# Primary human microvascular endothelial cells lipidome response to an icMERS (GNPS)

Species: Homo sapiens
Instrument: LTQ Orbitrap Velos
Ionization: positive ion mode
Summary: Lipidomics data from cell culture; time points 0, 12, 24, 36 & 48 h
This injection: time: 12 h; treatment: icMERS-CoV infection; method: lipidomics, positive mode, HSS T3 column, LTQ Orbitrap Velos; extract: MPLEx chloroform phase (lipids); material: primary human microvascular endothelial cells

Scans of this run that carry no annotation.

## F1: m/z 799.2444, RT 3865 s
m=184.017 i=556 / m=185.000 i=58 / m=404.193 i=31 / m=516.528 i=37 / m=614.666 i=39 / m=615.644 i=127 / m=616.792 i=46 / m=629.782 i=30 / m=643.718 i=70 / m=657.637 i=545 / m=658.661 i=291 / m=739.580 i=1000 / m=740.637 i=450 / m=741.672 i=54 / m=755.530 i=38 / m=763.761 i=46 / m=780.882 i=174 / m=781.793 i=327

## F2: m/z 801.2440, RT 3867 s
m=184.102 i=1000 / m=185.138 i=57 / m=616.768 i=46 / m=645.746 i=74 / m=659.699 i=304 / m=660.805 i=179 / m=741.029 i=37 / m=741.926 i=64 / m=742.868 i=52 / m=743.900 i=30 / m=782.798 i=295 / m=783.832 i=220

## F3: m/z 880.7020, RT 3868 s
m=184.067 i=1000 / m=185.064 i=237 / m=186.103 i=93 / m=593.637 i=31 / m=739.769 i=93 / m=862.964 i=45

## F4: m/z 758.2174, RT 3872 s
m=147.065 i=184 / m=149.044 i=578 / m=167.055 i=55 / m=207.031 i=103 / m=221.083 i=481 / m=223.062 i=35 / m=225.042 i=244 / m=239.094 i=133 / m=266.997 i=74 / m=281.050 i=1000 / m=285.008 i=114 / m=299.060 i=673 / m=326.964 i=135 / m=341.016 i=737 / m=344.975 i=149 / m=355.068 i=466 / m=359.027 i=490 / m=400.982 i=50 / m=415.035 i=580 / m=429.086 i=189 / m=475.001 i=71 / m=503.106 i=35

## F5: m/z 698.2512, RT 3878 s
m=147.065 i=149 / m=149.044 i=425 / m=167.055 i=50 / m=207.032 i=209 / m=209.010 i=41 / m=221.083 i=1000 / m=225.042 i=553 / m=239.094 i=305 / m=281.050 i=415 / m=295.102 i=313 / m=299.060 i=252 / m=313.112 i=33 / m=355.069 i=85 / m=369.120 i=141

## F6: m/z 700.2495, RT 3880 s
m=147.065 i=174 / m=149.044 i=565 / m=151.041 i=102 / m=207.032 i=224 / m=221.083 i=1000 / m=222.084 i=268 / m=223.080 i=319 / m=225.042 i=567 / m=226.042 i=145 / m=227.038 i=190 / m=239.094 i=304 / m=241.091 i=103 / m=281.050 i=308 / m=282.050 i=134 / m=283.048 i=182 / m=295.102 i=267 / m=296.103 i=103 / m=297.099 i=148 / m=299.060 i=216 / m=300.060 i=81 / m=301.058 i=149 / m=371.118 i=76

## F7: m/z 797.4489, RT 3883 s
m=184.073 i=1000 / m=185.076 i=43 / m=264.267 i=200 / m=265.271 i=176 / m=266.274 i=48 / m=423.418 i=32

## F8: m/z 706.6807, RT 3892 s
m=184.093 i=789 / m=407.349 i=210 / m=409.437 i=177 / m=438.442 i=69 / m=565.669 i=153 / m=579.484 i=242 / m=580.419 i=682 / m=601.623 i=371 / m=618.826 i=46 / m=630.698 i=474 / m=646.720 i=95 / m=648.705 i=840 / m=650.590 i=101 / m=660.820 i=71 / m=661.778 i=115 / m=670.817 i=69 / m=671.664 i=273 / m=676.882 i=58 / m=688.056 i=159 / m=688.805 i=1000 / m=689.705 i=816 / m=697.393 i=59

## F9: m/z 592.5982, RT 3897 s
m=95.085 i=77 / m=97.101 i=37 / m=109.100 i=58 / m=111.116 i=30 / m=121.101 i=23 / m=123.116 i=40 / m=137.133 i=30 / m=153.163 i=18 / m=163.147 i=17 / m=252.268 i=24 / m=265.251 i=110 / m=267.266 i=29 / m=295.298 i=99 / m=311.292 i=29 / m=324.322 i=18 / m=326.338 i=32 / m=340.391 i=24 / m=354.359 i=20 / m=506.492 i=23 / m=564.604 i=539 / m=574.588 i=83 / m=592.591 i=1000

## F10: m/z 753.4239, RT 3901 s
m=340.052 i=210 / m=361.432 i=387 / m=379.438 i=1000 / m=735.303 i=54 / m=736.419 i=445

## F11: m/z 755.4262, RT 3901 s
m=340.138 i=132 / m=341.124 i=83 / m=342.014 i=209 / m=363.386 i=292 / m=380.412 i=466 / m=381.423 i=945 / m=699.751 i=53 / m=736.578 i=128 / m=738.149 i=1000 / m=738.776 i=41

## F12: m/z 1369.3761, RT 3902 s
m=341.078 i=63 / m=355.126 i=213 / m=356.125 i=106 / m=357.182 i=83 / m=429.217 i=305 / m=430.109 i=138 / m=431.308 i=55 / m=503.271 i=147 / m=504.201 i=130 / m=795.302 i=59 / m=797.621 i=54 / m=849.589 i=74 / m=875.359 i=54 / m=890.050 i=65 / m=1097.405 i=56 / m=1208.207 i=114 / m=1213.236 i=78 / m=1317.155 i=97 / m=1319.136 i=105 / m=1332.920 i=49 / m=1334.053 i=193 / m=1335.398 i=1000

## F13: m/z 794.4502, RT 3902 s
m=184.071 i=390 / m=264.254 i=240 / m=313.159 i=101 / m=427.457 i=132 / m=467.427 i=194 / m=494.563 i=118 / m=495.481 i=451 / m=521.519 i=375 / m=549.572 i=198 / m=577.552 i=201 / m=609.666 i=164 / m=614.782 i=392 / m=616.743 i=141 / m=632.680 i=214 / m=653.586 i=1000 / m=736.956 i=100 / m=738.780 i=95 / m=751.624 i=289 / m=759.804 i=163 / m=775.789 i=200 / m=776.798 i=542 / m=777.805 i=117

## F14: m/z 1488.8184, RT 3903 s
m=601.936 i=1000 / m=627.755 i=340 / m=646.052 i=153 / m=762.547 i=467 / m=831.108 i=234 / m=848.839 i=178 / m=851.073 i=295 / m=854.695 i=294 / m=859.848 i=162 / m=871.148 i=532 / m=877.411 i=135 / m=899.610 i=695 / m=901.027 i=328 / m=1025.907 i=252 / m=1094.010 i=512 / m=1205.197 i=222 / m=1220.953 i=400 / m=1234.048 i=164 / m=1442.456 i=231 / m=1452.077 i=154 / m=1470.580 i=365 / m=1471.565 i=539

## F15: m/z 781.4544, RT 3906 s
m=390.307 i=54 / m=391.369 i=30 / m=392.304 i=91 / m=393.393 i=43 / m=639.779 i=319 / m=640.671 i=1000 / m=762.897 i=57 / m=763.834 i=101 / m=764.632 i=57

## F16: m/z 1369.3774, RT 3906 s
m=280.988 i=62 / m=341.227 i=43 / m=355.109 i=247 / m=356.052 i=142 / m=429.073 i=348 / m=430.318 i=79 / m=503.013 i=168 / m=504.198 i=96 / m=795.461 i=39 / m=821.552 i=108 / m=822.586 i=92 / m=823.540 i=72 / m=1317.479 i=114 / m=1318.409 i=35 / m=1332.420 i=208 / m=1333.411 i=394 / m=1334.292 i=1000 / m=1352.059 i=39 / m=1353.241 i=50 / m=1355.065 i=87 / m=1357.615 i=38 / m=1360.793 i=40

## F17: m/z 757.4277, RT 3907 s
m=340.195 i=35 / m=341.099 i=42 / m=342.031 i=148 / m=343.072 i=144 / m=344.049 i=45 / m=362.444 i=247 / m=379.442 i=329 / m=380.460 i=586 / m=381.436 i=1000 / m=382.371 i=192 / m=429.181 i=30 / m=697.814 i=40 / m=699.954 i=32 / m=701.698 i=54 / m=738.668 i=107 / m=739.787 i=665 / m=740.495 i=677

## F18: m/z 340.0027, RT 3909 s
m=91.008 i=40 / m=104.016 i=38 / m=105.024 i=35 / m=118.991 i=17 / m=121.019 i=45 / m=124.022 i=21 / m=130.991 i=546 / m=168.988 i=23 / m=196.982 i=122 / m=216.988 i=33 / m=218.984 i=68 / m=230.020 i=37 / m=248.010 i=18 / m=263.010 i=34 / m=276.042 i=523 / m=340.003 i=1000

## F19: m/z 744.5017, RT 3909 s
m=97.099 i=46 / m=106.097 i=43 / m=124.999 i=76 / m=133.909 i=54 / m=149.131 i=50 / m=184.073 i=1000 / m=188.028 i=43 / m=203.781 i=41 / m=210.211 i=39 / m=298.048 i=47 / m=349.207 i=38 / m=351.815 i=41 / m=470.087 i=45 / m=556.169 i=45 / m=603.529 i=59 / m=654.889 i=45

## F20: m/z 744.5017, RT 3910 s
m=184.125 i=149 / m=474.483 i=34 / m=492.465 i=33 / m=516.524 i=45 / m=603.594 i=1000 / m=684.824 i=52 / m=686.815 i=55 / m=702.650 i=31 / m=708.977 i=81 / m=714.751 i=38 / m=726.016 i=76 / m=726.808 i=544 / m=727.815 i=47

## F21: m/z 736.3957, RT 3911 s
m=133.864 i=33 / m=156.982 i=36 / m=156.989 i=32 / m=184.072 i=1000 / m=185.076 i=302 / m=186.077 i=103 / m=232.766 i=33 / m=255.155 i=87 / m=314.919 i=32 / m=351.116 i=35 / m=352.407 i=31 / m=353.205 i=34 / m=402.757 i=40 / m=445.955 i=32 / m=489.024 i=32 / m=516.563 i=32 / m=656.549 i=48 / m=686.857 i=36

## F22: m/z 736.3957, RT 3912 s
m=184.100 i=468 / m=185.100 i=116 / m=186.085 i=58 / m=255.131 i=88 / m=297.357 i=70 / m=379.443 i=191 / m=550.872 i=62 / m=551.549 i=206 / m=594.781 i=55 / m=595.748 i=116 / m=655.813 i=61 / m=673.809 i=65 / m=679.584 i=65 / m=691.703 i=53 / m=701.477 i=732 / m=702.179 i=66 / m=704.773 i=69 / m=708.775 i=53 / m=717.753 i=227 / m=718.734 i=1000 / m=719.583 i=650 / m=720.452 i=107

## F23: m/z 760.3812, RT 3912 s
m=184.087 i=1000 / m=281.069 i=70 / m=283.081 i=30 / m=431.031 i=31 / m=503.087 i=32 / m=504.207 i=32 / m=505.142 i=87 / m=619.704 i=223 / m=741.746 i=46 / m=742.761 i=91

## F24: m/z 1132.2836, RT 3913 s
m=266.908 i=253 / m=281.138 i=267 / m=325.018 i=159 / m=327.045 i=135 / m=341.037 i=446 / m=342.017 i=233 / m=342.951 i=151 / m=355.024 i=947 / m=356.003 i=431 / m=357.026 i=418 / m=371.064 i=1000 / m=372.116 i=423 / m=373.065 i=502 / m=429.079 i=515 / m=430.167 i=285 / m=431.148 i=277 / m=445.084 i=761 / m=446.138 i=341 / m=447.141 i=497 / m=520.190 i=181 / m=521.171 i=135 / m=636.813 i=128

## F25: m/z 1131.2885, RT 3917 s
m=267.049 i=175 / m=280.986 i=224 / m=282.064 i=113 / m=284.931 i=194 / m=299.137 i=91 / m=325.059 i=178 / m=341.014 i=436 / m=342.037 i=196 / m=355.060 i=915 / m=356.133 i=434 / m=359.005 i=82 / m=371.110 i=1000 / m=372.088 i=520 / m=429.076 i=466 / m=430.190 i=348 / m=445.157 i=630 / m=446.152 i=544 / m=503.193 i=146 / m=504.177 i=89 / m=519.141 i=234 / m=520.215 i=174 / m=1113.370 i=89

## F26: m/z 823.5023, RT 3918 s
m=184.070 i=1000 / m=185.021 i=138 / m=362.375 i=30 / m=462.477 i=119 / m=463.397 i=129 / m=764.760 i=32 / m=778.833 i=35 / m=804.749 i=36 / m=806.352 i=536

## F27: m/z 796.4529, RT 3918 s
m=184.061 i=613 / m=468.390 i=65 / m=477.443 i=181 / m=495.533 i=66 / m=497.472 i=89 / m=522.494 i=86 / m=523.420 i=69 / m=551.580 i=326 / m=579.578 i=80 / m=615.807 i=104 / m=653.866 i=69 / m=654.764 i=81 / m=655.576 i=1000 / m=737.613 i=123 / m=738.694 i=64 / m=739.717 i=79 / m=747.762 i=82 / m=763.641 i=131 / m=777.935 i=249 / m=778.750 i=465 / m=779.629 i=194 / m=787.080 i=125

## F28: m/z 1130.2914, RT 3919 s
m=251.017 i=65 / m=267.035 i=205 / m=268.954 i=63 / m=281.048 i=257 / m=285.071 i=91 / m=298.994 i=58 / m=325.050 i=198 / m=341.006 i=336 / m=355.063 i=1000 / m=359.056 i=87 / m=371.134 i=857 / m=371.993 i=39 / m=415.117 i=34 / m=429.097 i=711 / m=445.135 i=895 / m=498.473 i=57 / m=503.085 i=159 / m=519.154 i=214 / m=583.801 i=35 / m=593.325 i=41 / m=815.045 i=32 / m=1112.196 i=39

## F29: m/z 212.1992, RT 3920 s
m=58.046 i=444 / m=84.034 i=83 / m=108.118 i=52 / m=126.152 i=94 / m=138.165 i=58 / m=140.114 i=91 / m=141.131 i=679 / m=148.150 i=45 / m=151.135 i=26 / m=153.187 i=67 / m=155.153 i=154 / m=179.148 i=79 / m=194.081 i=685 / m=195.199 i=189 / m=196.236 i=99 / m=212.196 i=1000

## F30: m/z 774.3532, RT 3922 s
m=184.083 i=553 / m=390.333 i=83 / m=392.327 i=31 / m=461.369 i=33 / m=500.432 i=47 / m=619.791 i=35 / m=632.752 i=39 / m=633.727 i=1000 / m=713.825 i=103 / m=714.788 i=49 / m=731.682 i=39 / m=737.896 i=33 / m=755.841 i=309 / m=756.898 i=206

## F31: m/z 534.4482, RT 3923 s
m=151.190 i=51 / m=155.162 i=118 / m=266.317 i=63 / m=268.319 i=476 / m=296.264 i=90 / m=364.443 i=51 / m=450.397 i=72 / m=475.679 i=51 / m=476.552 i=161 / m=478.496 i=48 / m=492.503 i=55 / m=498.572 i=87 / m=499.451 i=50 / m=502.522 i=57 / m=516.520 i=1000 / m=517.437 i=272

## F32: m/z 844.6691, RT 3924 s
m=184.037 i=879 / m=376.370 i=32 / m=659.627 i=1000 / m=703.693 i=105 / m=784.885 i=58 / m=785.649 i=183 / m=826.824 i=129

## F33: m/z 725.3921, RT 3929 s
m=311.350 i=45 / m=333.400 i=198 / m=339.903 i=254 / m=351.348 i=1000 / m=361.302 i=31 / m=362.263 i=49 / m=364.263 i=127 / m=365.230 i=101 / m=513.421 i=41 / m=515.472 i=33 / m=539.461 i=42 / m=613.544 i=35 / m=627.646 i=52 / m=666.719 i=43 / m=669.552 i=492 / m=697.755 i=36 / m=706.704 i=135 / m=707.644 i=511 / m=708.396 i=591

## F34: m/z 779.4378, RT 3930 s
m=339.991 i=139 / m=371.067 i=89 / m=372.122 i=38 / m=373.019 i=51 / m=405.460 i=113 / m=524.151 i=37 / m=538.170 i=39 / m=552.218 i=46 / m=566.271 i=53 / m=594.262 i=54 / m=608.329 i=61 / m=622.390 i=49 / m=636.344 i=61 / m=650.340 i=59 / m=654.712 i=57 / m=655.754 i=45 / m=664.293 i=47 / m=678.316 i=45 / m=692.365 i=38 / m=744.627 i=94 / m=760.898 i=47 / m=762.414 i=1000

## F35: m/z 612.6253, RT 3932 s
m=141.141 i=46 / m=151.105 i=57 / m=169.216 i=51 / m=193.164 i=44 / m=262.267 i=692 / m=264.299 i=121 / m=355.027 i=73 / m=356.170 i=75 / m=357.105 i=147 / m=487.725 i=46 / m=505.588 i=62 / m=507.658 i=40 / m=524.618 i=57 / m=529.741 i=54 / m=547.606 i=101 / m=559.670 i=39 / m=576.647 i=46 / m=577.669 i=60 / m=593.943 i=42 / m=594.650 i=312 / m=595.555 i=170 / m=612.630 i=1000

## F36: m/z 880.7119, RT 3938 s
m=184.053 i=1000 / m=185.155 i=40 / m=510.570 i=36 / m=592.459 i=32 / m=739.752 i=682 / m=821.704 i=49 / m=862.972 i=85 / m=863.719 i=145

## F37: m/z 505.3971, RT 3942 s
m=111.125 i=404 / m=125.150 i=711 / m=137.090 i=964 / m=165.186 i=472 / m=221.280 i=428 / m=225.204 i=325 / m=235.162 i=522 / m=249.297 i=485 / m=253.301 i=411 / m=264.298 i=379 / m=267.275 i=359 / m=306.309 i=682 / m=307.307 i=516 / m=349.373 i=427 / m=351.361 i=483 / m=380.033 i=289 / m=407.411 i=332 / m=417.292 i=610 / m=421.484 i=440 / m=432.293 i=472 / m=459.534 i=780 / m=488.536 i=1000

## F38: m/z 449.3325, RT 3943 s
m=100.118 i=175 / m=150.179 i=72 / m=151.129 i=57 / m=289.039 i=631 / m=290.185 i=1000 / m=291.162 i=829 / m=307.256 i=88 / m=308.236 i=422 / m=309.332 i=576 / m=325.351 i=90 / m=337.702 i=62 / m=375.336 i=58 / m=376.410 i=97 / m=379.449 i=59 / m=388.162 i=63 / m=391.396 i=59 / m=405.408 i=64 / m=408.432 i=67 / m=414.370 i=96 / m=422.173 i=72 / m=431.429 i=848 / m=432.467 i=173

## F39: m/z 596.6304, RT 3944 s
m=324.392 i=85 / m=356.314 i=102 / m=560.647 i=402 / m=561.662 i=268 / m=562.749 i=80 / m=577.673 i=278 / m=578.734 i=1000 / m=579.660 i=628

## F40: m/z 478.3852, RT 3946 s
m=111.123 i=61 / m=123.097 i=157 / m=137.136 i=116 / m=208.264 i=68 / m=210.220 i=177 / m=224.224 i=189 / m=268.325 i=243 / m=294.340 i=214 / m=310.357 i=83 / m=324.396 i=119 / m=352.432 i=82 / m=380.326 i=62 / m=433.340 i=755 / m=434.485 i=265 / m=435.299 i=75 / m=447.537 i=83 / m=448.497 i=153 / m=450.531 i=1000 / m=451.527 i=207 / m=459.450 i=389 / m=460.452 i=810 / m=461.378 i=368

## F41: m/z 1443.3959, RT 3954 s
m=355.071 i=143 / m=356.168 i=53 / m=401.039 i=51 / m=429.102 i=266 / m=430.138 i=130 / m=445.226 i=57 / m=501.357 i=48 / m=503.213 i=139 / m=504.112 i=115 / m=575.616 i=40 / m=578.363 i=64 / m=725.306 i=44 / m=800.392 i=35 / m=851.519 i=36 / m=899.055 i=50 / m=1290.838 i=57 / m=1391.058 i=39 / m=1392.412 i=35 / m=1406.519 i=89 / m=1407.447 i=302 / m=1408.370 i=1000 / m=1425.570 i=100

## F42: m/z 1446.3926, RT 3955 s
m=355.151 i=86 / m=356.154 i=116 / m=357.184 i=87 / m=429.220 i=134 / m=430.235 i=120 / m=431.164 i=259 / m=503.137 i=206 / m=573.578 i=230 / m=599.645 i=176 / m=821.493 i=140 / m=845.507 i=101 / m=847.641 i=616 / m=848.634 i=126 / m=871.503 i=193 / m=872.591 i=90 / m=873.582 i=729 / m=874.592 i=333 / m=899.707 i=294 / m=1409.126 i=102 / m=1410.181 i=360 / m=1411.335 i=1000 / m=1428.383 i=114

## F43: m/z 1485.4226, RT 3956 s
m=600.610 i=539 / m=611.645 i=437 / m=643.873 i=387 / m=704.126 i=405 / m=861.712 i=313 / m=865.736 i=870 / m=885.228 i=1000 / m=894.649 i=510 / m=911.617 i=342 / m=988.969 i=380 / m=1024.966 i=244 / m=1086.949 i=297 / m=1095.357 i=281 / m=1129.925 i=356 / m=1132.021 i=723 / m=1176.089 i=363 / m=1229.270 i=383 / m=1261.949 i=386 / m=1422.558 i=506 / m=1449.361 i=339 / m=1467.387 i=739 / m=1468.701 i=337

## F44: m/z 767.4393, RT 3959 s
m=340.017 i=183 / m=365.383 i=78 / m=375.441 i=382 / m=392.764 i=94 / m=393.438 i=1000 / m=626.653 i=39 / m=647.790 i=33 / m=711.652 i=66 / m=748.960 i=75 / m=750.281 i=513

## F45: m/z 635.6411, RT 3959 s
m=91.957 i=352 / m=95.085 i=984 / m=97.101 i=735 / m=109.101 i=856 / m=111.116 i=566 / m=123.117 i=1000 / m=171.047 i=336 / m=212.120 i=421 / m=234.078 i=331 / m=338.342 i=466 / m=359.916 i=444 / m=366.336 i=654 / m=431.958 i=360 / m=459.969 i=399 / m=505.665 i=386 / m=514.433 i=361 / m=532.667 i=364 / m=548.430 i=364 / m=617.642 i=959 / m=626.105 i=404 / m=633.415 i=333 / m=633.451 i=312

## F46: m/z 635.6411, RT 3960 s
m=281.258 i=31 / m=284.257 i=40 / m=296.320 i=43 / m=337.375 i=30 / m=351.428 i=37 / m=352.429 i=92 / m=366.395 i=92 / m=369.440 i=46 / m=383.372 i=32 / m=429.495 i=40 / m=575.525 i=56 / m=579.449 i=187 / m=589.634 i=38 / m=599.715 i=105 / m=600.717 i=38 / m=601.728 i=61 / m=603.694 i=44 / m=607.800 i=46 / m=617.659 i=1000 / m=618.640 i=745

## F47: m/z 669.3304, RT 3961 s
m=312.323 i=241 / m=324.361 i=1000 / m=327.348 i=204 / m=352.392 i=947 / m=464.518 i=211 / m=468.476 i=555 / m=482.490 i=365 / m=496.507 i=516 / m=510.522 i=573 / m=524.536 i=423 / m=538.552 i=423 / m=552.569 i=404 / m=566.584 i=379 / m=580.600 i=574 / m=581.605 i=208 / m=594.616 i=678 / m=595.621 i=246 / m=608.630 i=653 / m=609.634 i=206 / m=622.645 i=344 / m=650.682 i=872 / m=651.682 i=445

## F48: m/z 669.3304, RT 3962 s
m=295.306 i=155 / m=312.345 i=56 / m=324.368 i=173 / m=352.402 i=189 / m=464.519 i=48 / m=468.503 i=98 / m=496.533 i=98 / m=497.525 i=43 / m=510.583 i=95 / m=524.653 i=56 / m=538.560 i=63 / m=552.693 i=97 / m=566.635 i=76 / m=580.646 i=77 / m=594.758 i=109 / m=608.740 i=108 / m=609.756 i=55 / m=622.807 i=72 / m=623.792 i=51 / m=650.755 i=1000 / m=651.727 i=733 / m=652.362 i=223

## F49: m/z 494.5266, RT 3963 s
m=326.340 i=13 / m=368.388 i=12 / m=494.527 i=1000

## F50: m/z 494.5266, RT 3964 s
m=338.397 i=175 / m=439.243 i=1000 / m=449.425 i=146 / m=476.469 i=582 / m=477.424 i=147

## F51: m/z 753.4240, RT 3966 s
m=340.007 i=246 / m=361.414 i=361 / m=378.748 i=74 / m=379.432 i=1000 / m=380.136 i=37 / m=697.689 i=60 / m=734.242 i=34 / m=735.163 i=39 / m=736.334 i=563

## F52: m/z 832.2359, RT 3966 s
m=124.999 i=33 / m=147.065 i=121 / m=149.044 i=343 / m=184.072 i=888 / m=185.076 i=107 / m=207.031 i=71 / m=221.083 i=481 / m=225.042 i=175 / m=239.094 i=150 / m=266.998 i=140 / m=281.050 i=500 / m=285.008 i=224 / m=299.060 i=326 / m=326.965 i=52 / m=341.016 i=291 / m=344.975 i=89 / m=355.068 i=1000 / m=359.027 i=203 / m=400.982 i=133 / m=415.035 i=252 / m=418.994 i=37 / m=429.087 i=49

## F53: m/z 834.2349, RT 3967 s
m=147.065 i=306 / m=149.044 i=1000 / m=184.072 i=278 / m=221.083 i=985 / m=222.083 i=243 / m=225.042 i=388 / m=239.094 i=279 / m=266.997 i=384 / m=281.050 i=878 / m=282.049 i=283 / m=283.047 i=401 / m=285.008 i=617 / m=287.005 i=238 / m=299.060 i=643 / m=300.060 i=243 / m=301.058 i=207 / m=341.016 i=341 / m=343.015 i=207 / m=355.069 i=565 / m=356.069 i=262 / m=357.066 i=439 / m=359.027 i=228

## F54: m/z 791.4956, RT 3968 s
m=184.194 i=34 / m=322.064 i=246 / m=323.102 i=76 / m=418.498 i=514 / m=435.490 i=454 / m=436.500 i=1000 / m=607.681 i=132 / m=651.653 i=39 / m=773.890 i=46 / m=774.831 i=153 / m=775.569 i=259

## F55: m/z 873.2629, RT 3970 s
m=184.113 i=203 / m=590.825 i=98 / m=599.638 i=106 / m=604.752 i=87 / m=617.661 i=114 / m=687.953 i=432 / m=688.865 i=1000 / m=717.654 i=104 / m=785.169 i=61 / m=786.132 i=61 / m=810.732 i=76 / m=811.994 i=64 / m=812.961 i=86 / m=813.778 i=192 / m=814.992 i=88 / m=815.989 i=175 / m=830.455 i=65 / m=838.083 i=150 / m=838.967 i=93 / m=854.889 i=547 / m=855.972 i=333 / m=857.072 i=68

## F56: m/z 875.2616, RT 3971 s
m=184.155 i=144 / m=489.565 i=156 / m=591.216 i=180 / m=592.550 i=165 / m=601.696 i=374 / m=606.639 i=118 / m=620.402 i=137 / m=689.808 i=273 / m=690.697 i=1000 / m=729.784 i=126 / m=749.950 i=120 / m=788.759 i=226 / m=815.093 i=128 / m=815.820 i=435 / m=816.733 i=411 / m=817.997 i=204 / m=838.788 i=160 / m=839.919 i=189 / m=843.755 i=115 / m=856.854 i=570 / m=857.985 i=823 / m=858.853 i=149

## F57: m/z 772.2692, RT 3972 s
m=147.065 i=141 / m=149.044 i=417 / m=167.055 i=47 / m=184.073 i=110 / m=207.031 i=196 / m=209.011 i=37 / m=221.083 i=1000 / m=225.042 i=523 / m=239.094 i=297 / m=281.050 i=373 / m=295.102 i=271 / m=299.060 i=244 / m=355.068 i=109 / m=369.120 i=106

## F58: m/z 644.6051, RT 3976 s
m=262.239 i=494 / m=280.248 i=50 / m=586.635 i=47 / m=588.042 i=35 / m=588.659 i=66 / m=609.699 i=55 / m=614.577 i=96 / m=626.617 i=1000 / m=627.686 i=122

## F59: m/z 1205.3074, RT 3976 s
m=326.989 i=230 / m=341.011 i=576 / m=355.112 i=658 / m=356.091 i=244 / m=357.196 i=264 / m=359.046 i=220 / m=371.031 i=740 / m=372.244 i=634 / m=373.214 i=313 / m=429.180 i=382 / m=431.164 i=379 / m=445.231 i=1000 / m=446.252 i=845 / m=447.243 i=295 / m=505.207 i=264 / m=521.321 i=352 / m=557.667 i=219 / m=604.496 i=214 / m=653.775 i=216 / m=1074.879 i=217 / m=1188.308 i=911 / m=1189.193 i=255

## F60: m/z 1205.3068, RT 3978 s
m=267.072 i=192 / m=281.082 i=193 / m=309.290 i=147 / m=325.062 i=301 / m=341.095 i=521 / m=355.022 i=896 / m=356.113 i=760 / m=359.046 i=219 / m=371.170 i=729 / m=372.182 i=363 / m=429.236 i=456 / m=430.141 i=352 / m=445.140 i=838 / m=446.136 i=1000 / m=504.294 i=195 / m=519.313 i=177 / m=520.237 i=134 / m=652.733 i=143 / m=1159.336 i=192 / m=1187.312 i=449 / m=1188.277 i=215 / m=1205.299 i=719
